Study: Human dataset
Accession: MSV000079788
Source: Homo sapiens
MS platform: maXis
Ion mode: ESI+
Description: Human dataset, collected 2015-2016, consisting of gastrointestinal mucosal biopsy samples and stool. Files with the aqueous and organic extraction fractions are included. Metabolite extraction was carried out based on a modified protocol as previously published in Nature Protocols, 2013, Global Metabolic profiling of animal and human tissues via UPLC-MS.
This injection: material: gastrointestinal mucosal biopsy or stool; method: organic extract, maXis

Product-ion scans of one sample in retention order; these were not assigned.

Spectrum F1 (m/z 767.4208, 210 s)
[117.085,11]
[124.074,20]
[131.052,16]
[133.078,100]
[134.079,13]
[138.027,11]
[144.069,72]
[146.086,27]
[157.076,14]
[166.080,60]
[168.099,12]
[177.103,56]
[182.046,14]
[188.091,47]
[190.107,14]
[192.088,11]
[196.072,11]
[208.111,12]
[210.105,25]
[221.127,11]
[232.118,20]
[243.104,13]
[243.137,11]
[254.126,16]
[265.126,10]
[265.153,11]
[271.127,11]
[279.806,15]

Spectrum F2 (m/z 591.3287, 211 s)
[102.062,37]
[114.085,20]
[124.075,61]
[133.079,100]
[134.081,14]
[137.056,19]
[143.065,15]
[144.069,26]
[146.086,32]
[147.030,17]
[166.083,47]
[168.101,12]
[169.038,12]
[174.065,17]
[177.103,82]
[182.051,12]
[188.095,17]
[196.077,28]
[210.104,26]
[218.084,22]
[221.126,24]
[233.059,13]
[254.136,17]
[265.152,15]
[306.135,18]
[393.196,12]
[394.190,18]
[481.234,18]

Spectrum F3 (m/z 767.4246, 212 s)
[102.062,54]
[113.053,24]
[115.068,13]
[124.074,40]
[131.063,11]
[133.078,100]
[144.071,37]
[146.087,35]
[155.090,20]
[159.091,16]
[166.083,39]
[168.098,25]
[174.065,14]
[175.088,10]
[177.103,73]
[188.092,24]
[190.111,26]
[196.072,12]
[199.115,15]
[210.107,29]
[221.126,25]
[230.067,10]
[232.120,11]
[254.130,14]
[265.150,17]
[283.162,11]
[350.164,11]
[551.275,13]

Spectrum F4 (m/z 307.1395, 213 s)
[97.064,11]
[123.039,20]
[133.059,11]
[137.054,78]
[138.051,15]
[143.010,12]
[147.113,11]
[149.086,12]
[151.104,11]
[153.083,11]
[156.884,11]
[159.115,11]
[161.091,14]
[162.093,11]
[164.086,11]
[179.099,100]
[180.103,23]
[185.012,14]
[191.131,11]
[193.007,11]
[193.077,20]
[194.002,13]
[204.879,11]
[207.029,13]
[228.865,18]
[230.057,12]
[251.118,14]
[256.933,12]

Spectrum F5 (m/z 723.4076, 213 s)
[102.063,33]
[113.057,29]
[124.077,46]
[133.079,86]
[144.069,55]
[145.051,23]
[146.087,26]
[152.047,21]
[166.079,29]
[168.097,29]
[177.105,100]
[188.095,27]
[190.117,20]
[193.985,19]
[196.076,20]
[210.109,30]
[221.101,36]
[235.114,20]
[243.111,28]
[282.894,20]
[336.817,22]
[341.147,23]
[404.130,20]
[409.844,22]
[471.724,19]
[499.963,20]
[567.285,26]
[613.315,27]

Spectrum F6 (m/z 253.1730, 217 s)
[104.105,9]
[105.070,9]
[110.103,9]
[115.961,8]
[116.095,9]
[117.958,17]
[119.895,10]
[121.098,13]
[122.995,10]
[123.075,24]
[124.082,10]
[130.909,9]
[131.916,9]
[133.065,14]
[133.098,9]
[136.069,9]
[139.075,10]
[145.035,8]
[149.097,12]
[167.095,9]
[169.079,10]
[170.023,19]
[181.057,9]
[184.065,9]
[200.867,9]
[203.935,9]
[232.939,11]
[253.172,100]

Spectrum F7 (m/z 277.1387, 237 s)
[98.001,5]
[115.948,6]
[116.984,5]
[123.080,5]
[133.061,5]
[140.003,6]
[149.020,6]
[151.075,6]
[156.996,5]
[169.927,9]
[170.985,5]
[174.907,6]
[179.082,5]
[187.029,6]
[188.971,7]
[192.042,5]
[193.914,6]
[200.865,6]
[201.042,10]
[205.133,5]
[207.025,8]
[219.052,5]
[223.134,5]
[225.898,6]
[242.045,6]
[243.075,5]
[244.910,5]
[277.136,100]

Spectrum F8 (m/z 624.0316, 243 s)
[393.969,3]
[455.985,3]
[475.993,4]
[477.988,5]
[540.005,12]
[558.015,4]
[622.029,100]
[624.031,2]

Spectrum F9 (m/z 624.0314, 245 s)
[331.953,2]
[393.969,3]
[413.976,2]
[455.985,2]
[475.992,3]
[477.988,4]
[540.005,10]
[541.007,2]
[558.014,4]
[622.029,100]
[624.032,2]

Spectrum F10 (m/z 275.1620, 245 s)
[99.984,42]
[100.002,23]
[118.944,20]
[136.931,23]
[139.074,30]
[148.970,23]
[148.995,20]
[152.976,26]
[155.083,21]
[156.883,23]
[161.063,24]
[168.078,24]
[169.929,20]
[175.113,27]
[177.052,21]
[183.914,34]
[187.923,22]
[189.014,23]
[194.941,22]
[219.882,22]
[231.255,21]
[241.882,22]
[248.910,22]
[256.260,100]
[257.265,23]
[266.061,26]
[273.162,38]
[275.159,30]

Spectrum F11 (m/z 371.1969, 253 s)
[119.085,12]
[124.904,8]
[159.020,13]
[166.947,8]
[167.010,7]
[184.065,8]
[194.941,9]
[199.871,10]
[211.050,13]
[215.083,87]
[216.084,13]
[217.956,9]
[235.122,14]
[243.021,8]
[247.935,15]
[253.132,17]
[261.144,10]
[271.145,100]
[272.146,10]
[274.940,8]
[276.982,8]
[279.318,8]
[292.918,9]
[309.951,7]
[315.136,11]
[358.013,8]
[368.988,7]
[371.199,88]

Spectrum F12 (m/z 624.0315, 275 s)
[393.969,3]
[455.985,2]
[475.992,3]
[477.987,6]
[540.004,12]
[558.014,4]
[622.028,100]

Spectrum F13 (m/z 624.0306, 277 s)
[393.970,3]
[413.975,2]
[455.984,2]
[475.993,3]
[477.989,5]
[540.004,12]
[558.015,4]
[622.029,100]
[624.031,2]

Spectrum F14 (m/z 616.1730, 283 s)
[89.009,10]
[124.082,9]
[136.077,10]
[146.092,9]
[151.059,11]
[159.054,10]
[183.088,10]
[207.178,10]
[219.037,10]
[233.155,9]
[243.948,9]
[260.976,9]
[283.095,9]
[291.851,11]
[351.952,9]
[370.023,9]
[375.408,11]
[455.982,8]
[457.978,9]
[477.990,12]
[478.905,9]
[486.237,9]
[527.750,10]
[540.009,19]
[555.160,16]
[557.158,38]
[558.166,16]
[616.175,100]

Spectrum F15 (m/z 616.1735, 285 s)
[124.082,6]
[140.075,6]
[149.131,7]
[179.110,7]
[201.089,6]
[242.191,6]
[304.228,6]
[322.017,6]
[358.043,6]
[397.725,8]
[414.723,6]
[455.982,7]
[481.283,7]
[497.150,8]
[498.141,8]
[501.164,6]
[532.326,6]
[539.329,6]
[540.007,10]
[543.142,9]
[555.173,9]
[557.159,42]
[557.224,6]
[558.162,16]
[559.165,8]
[613.402,6]
[614.183,16]
[616.175,100]

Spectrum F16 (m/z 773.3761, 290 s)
[101.063,3]
[175.014,8]
[231.078,4]
[275.066,7]
[331.129,100]
[332.133,17]
[333.134,3]
[387.191,73]
[388.195,16]
[389.196,5]
[409.176,2]

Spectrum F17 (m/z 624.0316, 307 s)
[331.953,2]
[393.969,4]
[413.976,2]
[455.985,3]
[475.992,3]
[477.988,5]
[540.005,13]
[558.015,4]
[622.029,100]

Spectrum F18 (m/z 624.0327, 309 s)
[393.969,3]
[413.976,2]
[455.986,2]
[475.992,3]
[477.987,5]
[540.005,11]
[558.015,4]
[622.028,100]
[624.032,3]

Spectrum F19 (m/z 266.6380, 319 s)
[104.107,36]
[107.088,20]
[110.981,17]
[112.990,70]
[118.922,44]
[122.106,18]
[124.999,23]
[135.079,32]
[135.920,23]
[136.930,50]
[137.056,16]
[149.029,21]
[154.940,22]
[156.891,22]
[158.040,18]
[162.944,78]
[166.068,22]
[172.948,16]
[180.956,92]
[181.054,16]
[184.073,100]
[192.952,24]
[198.967,47]
[216.974,38]
[217.996,21]
[236.992,25]
[238.954,29]
[240.028,16]

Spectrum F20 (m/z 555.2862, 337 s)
[95.083,5]
[98.983,9]
[104.107,8]
[111.118,4]
[123.114,9]
[127.041,4]
[155.008,100]
[155.049,4]
[156.010,5]
[157.009,6]
[166.062,4]
[184.069,6]
[185.073,4]
[222.026,4]
[239.235,12]
[240.238,6]
[313.270,25]
[314.274,4]
[317.054,7]
[320.924,5]
[323.182,4]
[393.234,5]
[401.279,4]
[407.118,6]
[411.092,4]
[427.138,4]
[478.045,4]
[531.194,4]

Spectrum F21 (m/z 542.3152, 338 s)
[104.106,32]
[105.110,3]
[146.980,25]
[176.991,2]
[184.070,9]
[337.201,3]
[337.269,18]
[338.271,5]
[439.216,3]
[440.221,2]
[473.196,3]
[483.243,100]
[484.245,29]
[485.248,4]
[502.325,4]
[542.316,13]

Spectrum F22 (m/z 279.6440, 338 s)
[95.084,10]
[98.984,7]
[104.107,30]
[110.972,6]
[112.990,35]
[118.919,33]
[121.022,7]
[124.999,50]
[130.024,9]
[131.000,15]
[135.922,8]
[136.929,48]
[139.030,6]
[154.941,20]
[162.944,51]
[163.012,9]
[166.061,17]
[172.951,13]
[180.956,32]
[184.071,100]
[192.954,11]
[198.966,23]
[210.963,15]
[222.016,7]
[228.977,12]
[236.980,6]
[240.028,9]
[240.097,6]

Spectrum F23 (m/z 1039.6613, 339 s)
[104.106,14]
[184.072,24]
[502.323,5]
[520.335,100]
[521.338,28]
[522.340,4]
[1039.660,8]

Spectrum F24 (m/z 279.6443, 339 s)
[95.084,6]
[97.962,7]
[98.983,7]
[104.106,51]
[112.989,28]
[118.919,41]
[124.997,29]
[131.002,8]
[135.924,25]
[136.929,48]
[139.027,7]
[140.920,9]
[153.930,6]
[154.939,24]
[162.945,52]
[163.952,7]
[166.061,13]
[172.949,11]
[180.954,45]
[181.023,10]
[184.071,100]
[186.076,6]
[192.954,16]
[198.964,30]
[210.963,18]
[216.974,7]
[240.097,6]
[258.040,9]

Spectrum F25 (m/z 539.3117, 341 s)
[104.106,73]
[123.115,5]
[146.982,30]
[147.004,5]
[164.036,5]
[177.118,5]
[180.953,5]
[184.072,27]
[212.050,5]
[213.059,5]
[223.965,5]
[253.107,5]
[253.135,6]
[274.002,5]
[284.089,5]
[319.190,9]
[337.211,7]
[337.271,23]
[338.280,6]
[364.064,5]
[455.186,6]
[473.199,6]
[483.244,100]
[484.245,12]
[502.324,9]
[503.331,7]
[510.272,8]
[539.314,6]

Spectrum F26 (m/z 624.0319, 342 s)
[331.953,2]
[393.970,3]
[413.976,2]
[415.971,2]
[455.986,3]
[475.992,3]
[477.988,6]
[540.005,13]
[558.014,5]
[622.028,100]
[624.031,2]

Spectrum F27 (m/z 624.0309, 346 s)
[393.970,3]
[413.975,2]
[475.993,3]
[477.988,6]
[540.005,12]
[558.015,4]
[622.029,100]
[624.032,3]

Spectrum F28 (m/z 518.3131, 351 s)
[104.105,31]
[124.998,3]
[146.980,17]
[184.070,22]
[313.269,20]
[314.271,3]
[415.214,3]
[459.240,100]
[460.244,23]
[461.248,6]
[478.322,4]
[518.313,18]

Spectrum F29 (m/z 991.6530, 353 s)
[104.105,31]
[105.108,2]
[184.071,48]
[185.073,4]
[258.105,3]
[478.318,21]
[479.321,4]
[496.332,100]
[497.062,5]
[497.333,80]
[498.334,12]
[510.342,4]
[599.425,4]
[991.651,30]

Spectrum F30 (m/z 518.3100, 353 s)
[104.105,27]
[146.978,19]
[184.069,7]
[313.267,23]
[314.269,5]
[415.214,2]
[459.238,100]
[460.241,21]
[461.242,4]
[478.317,3]
[518.310,13]

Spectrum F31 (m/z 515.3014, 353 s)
[104.105,38]
[146.978,20]
[162.943,3]
[180.953,2]
[184.069,5]
[240.095,3]
[313.266,25]
[314.269,3]
[334.951,2]
[415.211,3]
[449.187,2]
[459.237,100]
[460.240,10]
[478.247,2]
[478.317,7]
[479.319,3]
[485.765,3]
[515.300,2]

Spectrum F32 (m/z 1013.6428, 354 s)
[104.106,44]
[105.108,2]
[184.072,6]
[459.244,34]
[460.246,7]
[496.335,21]
[497.337,4]
[510.349,4]
[515.308,5]
[515.811,3]
[518.316,100]
[519.320,25]
[520.326,5]
[673.237,2]
[762.975,2]
[763.475,3]
[991.661,2]
[1010.635,3]
[1011.136,3]
[1013.642,13]

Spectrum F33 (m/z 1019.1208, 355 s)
[104.106,29]
[105.109,2]
[184.071,34]
[185.075,2]
[360.972,2]
[378.984,5]
[459.244,2]
[460.247,2]
[478.324,8]
[496.335,100]
[497.337,29]
[498.340,6]
[510.349,2]
[518.315,5]
[519.321,10]
[520.326,3]
[673.236,7]
[674.240,2]
[991.660,7]
[992.662,5]

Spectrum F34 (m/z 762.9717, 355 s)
[104.106,100]
[105.108,8]
[124.997,5]
[133.082,3]
[184.071,87]
[185.076,4]
[186.077,4]
[240.099,5]
[313.269,14]
[314.272,5]
[359.175,4]
[459.242,36]
[460.244,9]
[478.261,3]
[478.322,27]
[479.328,10]
[485.775,8]
[486.272,6]
[496.333,10]
[497.339,8]
[515.308,29]
[515.810,20]
[516.311,9]
[518.315,25]
[519.322,6]
[555.174,5]
[658.272,5]
[762.967,4]

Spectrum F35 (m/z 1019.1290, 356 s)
[103.087,7]
[104.108,38]
[158.093,7]
[184.072,37]
[224.927,7]
[313.266,6]
[314.042,6]
[316.976,6]
[375.959,6]
[378.988,11]
[390.985,9]
[431.449,7]
[459.242,18]
[460.251,10]
[478.326,10]
[479.337,9]
[496.335,100]
[497.339,31]
[498.340,7]
[518.320,30]
[519.317,18]
[520.332,15]
[533.249,7]
[592.335,6]
[672.255,6]
[673.243,10]
[800.054,6]
[992.675,6]

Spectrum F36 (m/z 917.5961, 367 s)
[142.027,3]
[155.009,7]
[173.021,2]
[198.051,5]
[216.063,6]
[265.251,4]
[266.283,17]
[267.286,2]
[284.294,11]
[285.297,3]
[308.294,9]
[339.289,100]
[340.292,24]
[341.295,2]
[364.260,3]
[395.253,2]
[419.254,7]
[420.286,14]
[421.292,2]
[438.296,74]
[439.300,18]
[440.304,3]
[462.297,27]
[463.298,6]
[480.308,91]
[481.311,19]
[482.312,7]
[482.359,6]

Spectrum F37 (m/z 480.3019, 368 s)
[98.983,2]
[104.105,12]
[109.099,3]
[121.099,3]
[124.998,8]
[135.115,2]
[149.130,2]
[155.007,5]
[166.061,4]
[173.018,3]
[181.023,4]
[184.070,19]
[216.059,2]
[240.094,5]
[265.247,3]
[308.289,18]
[309.292,4]
[339.284,100]
[340.287,20]
[341.292,2]

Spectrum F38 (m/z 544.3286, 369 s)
[104.105,22]
[105.109,2]
[146.979,20]
[184.070,9]
[339.283,16]
[340.289,5]
[441.231,3]
[475.204,3]
[485.256,100]
[486.259,27]
[487.261,6]
[504.338,3]
[544.328,18]

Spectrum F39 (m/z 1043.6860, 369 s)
[104.105,11]
[184.071,20]
[504.336,5]
[522.348,100]
[523.350,26]
[524.352,4]
[1043.684,12]

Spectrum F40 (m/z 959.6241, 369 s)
[104.106,13]
[184.070,25]
[258.105,3]
[339.283,2]
[480.338,4]
[504.337,4]
[522.346,100]
[523.349,31]
[524.353,5]

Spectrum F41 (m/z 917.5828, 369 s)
[102.070,13]
[104.104,28]
[183.888,12]
[184.070,13]
[186.088,15]
[284.289,15]
[339.280,12]
[339.344,11]
[356.948,13]
[364.254,12]
[389.191,11]
[428.891,13]
[438.289,24]
[450.159,11]
[462.905,12]
[480.334,100]
[481.334,14]
[482.353,14]
[483.357,14]
[485.262,15]
[522.346,52]
[523.347,13]
[523.384,12]
[541.325,15]
[544.331,22]
[545.332,13]
[580.264,12]
[801.995,16]

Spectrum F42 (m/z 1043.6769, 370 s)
[104.105,20]
[184.070,36]
[504.331,10]
[505.334,2]
[522.344,100]
[523.346,52]
[524.347,8]
[536.356,2]
[1043.676,18]

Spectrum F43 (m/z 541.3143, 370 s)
[104.104,33]
[146.978,20]
[184.068,4]
[240.094,3]
[339.212,2]
[339.280,18]
[340.285,2]
[441.225,2]
[475.199,4]
[485.251,100]
[486.255,9]
[504.261,2]
[504.331,6]
[505.333,2]
[511.776,3]
[541.312,2]

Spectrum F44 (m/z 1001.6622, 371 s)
[104.104,18]
[184.068,23]
[240.093,3]
[480.332,100]
[481.334,24]
[482.341,5]
[504.329,6]
[522.342,89]
[523.344,26]
[524.347,4]
[1001.664,16]

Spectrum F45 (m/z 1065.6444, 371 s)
[104.103,50]
[105.107,3]
[184.067,14]
[485.246,42]
[486.249,8]
[487.250,3]
[504.326,4]
[522.336,28]
[523.337,7]
[536.353,5]
[537.349,2]
[541.308,4]
[541.809,5]
[544.317,100]
[545.320,28]
[546.324,6]
[699.232,4]
[801.971,3]
[802.477,2]
[1043.663,3]
[1063.142,3]
[1065.643,16]

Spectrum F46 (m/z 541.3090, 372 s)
[104.103,36]
[146.976,16]
[162.940,3]
[184.067,5]
[240.090,2]
[339.207,2]
[339.277,20]
[340.280,2]
[441.220,3]
[475.196,5]
[485.246,100]
[486.250,9]
[504.326,7]
[505.328,2]
[541.307,3]

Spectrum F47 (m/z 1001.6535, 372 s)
[104.103,18]
[184.066,26]
[480.327,61]
[481.330,15]
[482.337,5]
[504.326,5]
[522.336,100]
[523.340,39]
[524.341,6]
[1001.651,8]

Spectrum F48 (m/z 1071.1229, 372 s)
[104.103,36]
[105.106,4]
[124.996,2]
[184.067,40]
[185.070,4]
[360.965,3]
[378.974,7]
[416.988,2]
[435.001,2]
[485.242,7]
[486.249,7]
[487.249,3]
[504.326,7]
[505.325,4]
[522.335,100]
[523.339,34]
[524.343,6]
[536.351,3]
[544.318,16]
[545.319,18]
[546.320,7]
[580.251,2]
[699.230,9]
[700.232,3]
[1043.666,7]
[1044.662,6]
[1045.667,2]
[1066.649,2]

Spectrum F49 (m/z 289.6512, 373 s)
[104.104,25]
[124.996,51]
[140.996,19]
[146.984,18]
[152.993,19]
[154.996,21]
[170.907,26]
[178.915,26]
[184.069,100]
[188.921,29]
[195.916,26]
[196.925,62]
[199.929,47]
[201.930,21]
[209.927,18]
[211.921,19]
[214.936,58]
[223.993,23]
[224.103,18]
[237.987,81]
[239.988,20]
[240.091,62]
[252.948,40]
[255.997,80]
[257.996,27]
[259.003,21]
[270.962,22]
[273.967,22]

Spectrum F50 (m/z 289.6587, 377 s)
[98.976,23]
[102.093,27]
[124.999,69]
[143.000,26]
[160.963,20]
[170.913,22]
[178.919,19]
[181.027,29]
[182.027,22]
[184.072,100]
[188.925,34]
[196.928,63]
[198.929,31]
[199.937,34]
[209.935,21]
[214.940,40]
[223.997,36]
[226.946,26]
[237.993,59]
[238.930,20]
[238.996,23]
[240.094,34]
[241.984,21]
[256.007,66]
[258.009,33]
[270.965,21]
[272.988,35]
[282.013,20]

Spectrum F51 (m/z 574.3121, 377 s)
[65.938,10]
[98.981,33]
[106.058,11]
[110.027,12]
[111.081,10]
[121.102,10]
[132.091,17]
[140.075,12]
[145.097,10]
[147.060,11]
[147.115,16]
[152.053,10]
[155.010,11]
[173.017,21]
[184.072,100]
[185.133,12]
[195.211,11]
[217.190,18]
[219.172,10]
[278.217,13]
[315.270,11]
[323.906,10]
[339.286,13]
[387.665,12]
[389.306,35]
[390.309,33]
[408.227,11]
[555.387,10]
